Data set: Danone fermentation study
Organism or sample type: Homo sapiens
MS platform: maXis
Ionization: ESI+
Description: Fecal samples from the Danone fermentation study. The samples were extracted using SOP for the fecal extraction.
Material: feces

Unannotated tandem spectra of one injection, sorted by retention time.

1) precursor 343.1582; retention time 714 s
{"peaks": [[163.075, 100], [105.033, 13], [164.076, 12]]}

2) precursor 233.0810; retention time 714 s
{"peaks": [[233.078, 100], [215.029, 11], [105.031, 6], [118.941, 5], [209.948, 5], [212.970, 4], [217.966, 4], [164.151, 3], [144.958, 3], [147.010, 3], [208.883, 3], [209.984, 3], [193.939, 3], [123.114, 2], [206.941, 2], [229.947, 2]]}

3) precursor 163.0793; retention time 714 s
{"peaks": [[105.034, 100], [99.048, 16], [77.041, 12], [118.966, 11]]}

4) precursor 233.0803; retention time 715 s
{"peaks": [[233.079, 100], [105.032, 18], [210.937, 18], [178.999, 8], [209.066, 8], [211.938, 7], [215.017, 7], [209.030, 6], [75.036, 6], [148.986, 5], [211.905, 5], [159.041, 5], [196.044, 5], [186.965, 5], [170.893, 4], [229.941, 4], [173.071, 4], [175.150, 4], [188.019, 4], [218.064, 4], [204.939, 4], [168.994, 3], [193.922, 3], [217.081, 3], [163.004, 3], [226.924, 3], [217.098, 3]]}

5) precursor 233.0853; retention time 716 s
{"peaks": [[209.062, 100], [105.033, 70], [218.069, 47], [215.021, 42], [210.922, 38], [218.036, 36], [193.933, 36], [208.889, 33], [211.940, 32], [177.953, 23], [209.938, 21], [225.911, 21], [188.927, 20], [189.043, 17], [221.075, 17], [136.936, 16], [206.923, 16], [164.933, 15], [227.953, 15], [106.035, 14], [154.989, 14], [180.003, 14], [167.000, 14], [187.928, 14], [160.964, 13], [170.907, 13], [168.999, 12]]}

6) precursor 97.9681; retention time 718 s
{"peaks": [[87.003, 100], [87.995, 46], [96.009, 45], [90.946, 43]]}

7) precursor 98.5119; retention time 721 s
{"peaks": [[96.009, 100], [87.004, 88], [77.999, 29], [86.007, 17]]}

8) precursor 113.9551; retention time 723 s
{"peaks": [[90.948, 100], [108.958, 14], [100.943, 6]]}

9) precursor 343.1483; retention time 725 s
{"peaks": [[163.076, 100], [105.033, 48], [164.081, 14], [298.345, 5]]}

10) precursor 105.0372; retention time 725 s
{"peaks": [[92.040, 100], [95.048, 78], [77.038, 53], [96.994, 43]]}

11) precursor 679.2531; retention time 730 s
{"peaks": [[365.138, 100], [337.104, 54], [366.140, 19], [338.104, 6], [105.033, 5], [163.078, 4]]}

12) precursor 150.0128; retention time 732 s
{"peaks": [[105.034, 100], [132.005, 15], [133.067, 11], [77.037, 10], [108.061, 9], [140.950, 9], [99.004, 8], [122.022, 8], [146.008, 7], [140.032, 6], [110.008, 6], [123.067, 6]]}

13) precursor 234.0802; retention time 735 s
{"peaks": [[234.079, 100], [211.943, 76], [105.038, 58], [188.927, 45], [229.967, 33], [170.914, 32], [214.109, 31], [206.933, 30], [229.951, 23], [180.913, 22], [107.948, 20], [193.934, 20], [98.976, 16], [164.975, 16]]}

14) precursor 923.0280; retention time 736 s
{"peaks": [[789.993, 100], [677.976, 77], [565.960, 34], [247.933, 30], [321.928, 27], [791.008, 19], [453.950, 19], [545.961, 16], [433.941, 16], [250.912, 14], [245.936, 14], [246.920, 13], [319.935, 13], [341.939, 13], [268.926, 12], [678.971, 12], [454.936, 11], [566.954, 11], [807.995, 10], [229.925, 9], [563.963, 9], [451.949, 9], [546.951, 8], [921.494, 8], [565.902, 8], [675.983, 7], [564.968, 7], [431.941, 6]]}

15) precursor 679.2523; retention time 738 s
{"peaks": [[365.138, 100], [337.102, 51], [366.137, 34], [338.108, 11], [624.131, 8], [105.032, 7], [445.414, 7], [523.151, 6], [618.174, 6], [565.866, 6], [365.948, 6], [568.189, 6], [355.020, 5], [576.185, 5], [481.823, 5], [502.695, 5], [359.033, 5], [470.021, 5], [519.278, 5], [630.874, 5], [115.961, 4], [337.040, 4], [424.836, 4], [470.279, 4], [358.340, 4], [382.830, 4], [392.092, 4], [432.903, 4]]}

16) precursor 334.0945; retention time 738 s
{"peaks": [[149.059, 100], [150.063, 19], [105.034, 6], [106.038, 4]]}

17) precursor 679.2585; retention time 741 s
{"peaks": [[365.135, 100], [337.101, 61], [366.143, 29], [338.109, 18], [367.138, 6], [338.151, 5], [337.065, 4], [338.054, 4]]}

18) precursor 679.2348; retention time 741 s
{"peaks": [[365.135, 100], [337.103, 52], [366.140, 31], [338.111, 6]]}

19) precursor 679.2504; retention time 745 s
{"peaks": [[365.136, 100], [337.105, 38], [366.143, 14], [338.120, 13], [365.091, 9], [149.055, 6], [339.119, 4], [367.141, 4]]}

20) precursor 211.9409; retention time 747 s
{"peaks": [[149.060, 100], [105.033, 42], [193.935, 22], [211.940, 9], [146.988, 7], [95.047, 6], [105.016, 6], [79.054, 6], [150.065, 6], [150.046, 6], [162.009, 6], [125.985, 5], [144.000, 5], [93.070, 5], [197.019, 5], [170.916, 4], [186.988, 4], [209.091, 4]]}

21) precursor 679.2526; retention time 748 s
{"peaks": [[365.134, 100], [337.107, 44], [366.137, 16], [338.107, 6], [371.807, 5], [105.033, 4], [507.930, 4], [368.142, 4], [572.614, 4]]}

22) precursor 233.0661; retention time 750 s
{"peaks": [[105.032, 100], [209.062, 75], [215.021, 71], [211.944, 39], [118.921, 29], [113.962, 27], [144.991, 24], [172.954, 21], [197.009, 21], [208.064, 20], [186.923, 18], [201.008, 18], [209.955, 18], [217.111, 17], [223.912, 17], [136.074, 14]]}

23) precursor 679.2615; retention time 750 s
{"peaks": [[365.136, 100], [337.105, 65], [366.141, 13], [366.075, 8], [338.106, 6], [336.984, 6], [367.136, 5], [571.988, 4], [607.674, 4]]}

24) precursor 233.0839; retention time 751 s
{"peaks": [[105.032, 100], [197.012, 94], [215.016, 50], [190.964, 45], [218.065, 38], [211.938, 36], [205.095, 35], [208.977, 27], [209.064, 26], [215.125, 21], [164.986, 20]]}

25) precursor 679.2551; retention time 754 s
{"peaks": [[365.136, 100], [337.108, 29], [366.137, 24], [338.107, 16], [164.083, 7], [624.023, 5], [353.780, 5], [556.329, 5], [609.040, 4], [338.795, 4], [338.048, 4], [509.394, 4], [676.867, 4]]}

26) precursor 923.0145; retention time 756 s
{"peaks": [[923.013, 100], [789.990, 49], [677.977, 36], [565.961, 22], [321.927, 12], [247.933, 12], [678.976, 9], [246.920, 9], [566.959, 7], [433.942, 7], [543.970, 7], [453.951, 7], [790.988, 6], [229.923, 6], [545.956, 5], [256.961, 5], [451.952, 5], [234.964, 4], [319.935, 4], [185.943, 4], [499.788, 4], [525.937, 4], [341.935, 4], [245.937, 4], [99.044, 4], [677.908, 3], [361.939, 3], [809.010, 3]]}

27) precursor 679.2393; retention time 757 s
{"peaks": [[365.133, 100], [337.104, 60], [366.136, 29], [338.107, 14], [367.149, 6], [449.795, 6], [468.975, 5], [596.694, 5], [646.881, 5], [105.038, 4], [504.739, 4], [242.956, 4], [396.805, 4]]}

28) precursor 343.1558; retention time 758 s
{"peaks": [[163.075, 100], [164.079, 13], [105.035, 10]]}

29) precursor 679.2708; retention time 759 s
{"peaks": [[365.138, 100], [337.104, 45], [366.140, 17], [338.108, 10], [531.787, 6], [654.489, 5], [599.538, 5], [594.809, 4], [485.099, 4]]}

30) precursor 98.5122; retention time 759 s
{"peaks": [[96.008, 100], [87.004, 87], [90.946, 10], [77.999, 7], [86.001, 7]]}

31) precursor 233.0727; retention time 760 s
{"peaks": [[105.036, 100], [215.022, 88], [209.065, 42], [188.924, 37], [216.973, 29], [217.115, 28], [199.932, 25], [218.062, 23], [209.034, 22], [191.139, 21], [216.148, 21], [149.010, 20], [193.924, 20], [197.013, 20], [186.007, 19], [198.012, 19], [190.986, 17], [211.930, 17], [144.958, 16], [179.000, 16], [164.984, 14]]}

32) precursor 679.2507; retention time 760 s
{"peaks": [[365.134, 100], [337.100, 53], [366.141, 23], [338.112, 12], [365.073, 6], [337.057, 5], [367.151, 5]]}

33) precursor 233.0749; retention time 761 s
{"peaks": [[233.077, 100], [105.036, 25], [215.025, 9], [229.914, 8], [197.011, 7], [212.077, 7], [218.017, 6], [98.980, 6], [115.077, 6], [209.936, 5], [202.948, 5], [170.918, 5], [209.066, 4], [221.107, 4], [226.974, 4], [104.990, 4], [90.106, 4], [197.249, 4]]}

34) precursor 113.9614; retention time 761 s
{"peaks": [[113.965, 100], [90.947, 73], [108.958, 22], [100.941, 10], [84.015, 7]]}

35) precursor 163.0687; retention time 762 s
{"peaks": [[105.033, 100], [133.006, 9], [140.984, 9], [127.042, 8], [104.978, 8], [140.057, 8], [83.021, 7], [149.984, 6], [126.968, 5], [136.032, 5], [117.979, 4]]}

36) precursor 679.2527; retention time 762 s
{"peaks": [[365.135, 100], [337.104, 64], [366.139, 26], [338.105, 14], [367.139, 5], [467.161, 4]]}

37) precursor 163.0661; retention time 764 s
{"peaks": [[105.033, 100], [143.039, 18], [113.955, 16], [97.977, 14], [156.981, 13], [144.981, 13], [118.941, 11], [117.984, 10], [132.006, 10], [134.959, 10]]}

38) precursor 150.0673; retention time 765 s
{"peaks": [[105.034, 100], [150.063, 65], [106.038, 23], [144.976, 9], [142.985, 8], [105.077, 7], [139.979, 7], [140.939, 7], [99.001, 6], [80.994, 5], [123.971, 5], [132.001, 5]]}

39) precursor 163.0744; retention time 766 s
{"peaks": [[163.073, 100], [105.034, 79], [95.023, 12], [89.060, 9], [116.965, 6], [139.979, 4]]}

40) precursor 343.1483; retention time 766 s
{"peaks": [[163.075, 100], [105.034, 18], [164.079, 16], [149.059, 7], [106.035, 5]]}

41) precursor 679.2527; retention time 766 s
{"peaks": [[365.135, 100], [337.105, 47], [366.137, 19], [338.106, 8], [482.433, 5], [367.135, 4]]}

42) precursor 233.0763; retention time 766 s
{"peaks": [[233.078, 100], [197.005, 11], [105.035, 9], [209.064, 8], [211.941, 7], [221.077, 6], [218.072, 5], [162.995, 4], [173.118, 4], [212.937, 4], [219.017, 4], [207.021, 3], [160.991, 3], [206.948, 3], [215.032, 3], [150.983, 3], [193.927, 2]]}

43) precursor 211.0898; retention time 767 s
{"peaks": [[149.058, 100], [105.033, 49], [106.041, 10], [143.983, 10], [99.081, 10], [145.000, 8], [186.965, 8], [123.047, 6], [186.987, 6], [186.931, 6], [111.072, 6], [150.067, 6], [125.988, 5], [133.073, 5]]}

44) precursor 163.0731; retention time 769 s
{"peaks": [[163.076, 100], [105.035, 69], [105.017, 24], [118.964, 7], [145.948, 7], [89.939, 7], [119.986, 5], [161.012, 5]]}

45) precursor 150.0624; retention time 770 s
{"peaks": [[105.033, 100], [150.063, 29], [132.003, 8], [128.018, 8], [118.028, 7], [140.952, 7], [126.971, 6], [140.988, 6], [95.047, 5], [122.017, 5], [138.945, 5]]}

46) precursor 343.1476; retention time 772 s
{"peaks": [[163.076, 100], [105.033, 22], [164.079, 12]]}

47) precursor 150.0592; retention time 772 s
{"peaks": [[105.033, 100], [106.037, 19], [77.038, 9], [95.051, 6]]}

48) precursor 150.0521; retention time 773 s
{"peaks": [[105.034, 100], [99.004, 9], [131.932, 7], [106.034, 5], [96.050, 5], [127.926, 5], [97.007, 4]]}

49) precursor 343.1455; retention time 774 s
{"peaks": [[163.075, 100], [105.033, 35], [164.077, 11], [149.061, 9], [283.026, 4], [163.126, 4]]}

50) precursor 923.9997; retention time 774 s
{"peaks": [[922.010, 100], [789.989, 11], [677.975, 7]]}

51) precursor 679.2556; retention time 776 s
{"peaks": [[365.136, 100], [337.109, 36], [338.106, 11], [366.134, 8], [367.139, 8], [105.036, 5], [365.174, 5]]}

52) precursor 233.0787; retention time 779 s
{"peaks": [[233.080, 100], [215.007, 13], [197.015, 11], [105.032, 8], [209.938, 6], [209.055, 5], [145.083, 5], [163.073, 4], [206.004, 4], [200.057, 4], [107.056, 4], [129.981, 4], [210.931, 4], [180.006, 3], [211.937, 3], [230.272, 3], [193.982, 3], [99.118, 3], [179.002, 3], [207.051, 3], [208.972, 3], [216.023, 3]]}

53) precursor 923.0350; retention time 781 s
{"peaks": [[789.988, 100], [677.970, 54], [565.964, 41], [453.946, 21], [247.932, 18], [341.935, 18], [250.910, 17], [678.975, 14], [790.991, 13], [321.932, 13], [319.934, 12], [245.934, 11], [339.956, 11], [545.947, 11], [320.918, 10], [340.927, 10], [256.965, 10], [566.939, 9], [451.951, 9], [543.957, 9], [248.914, 8], [675.974, 8], [433.937, 8], [655.981, 8], [433.912, 7], [563.964, 7], [328.967, 7], [431.951, 7]]}
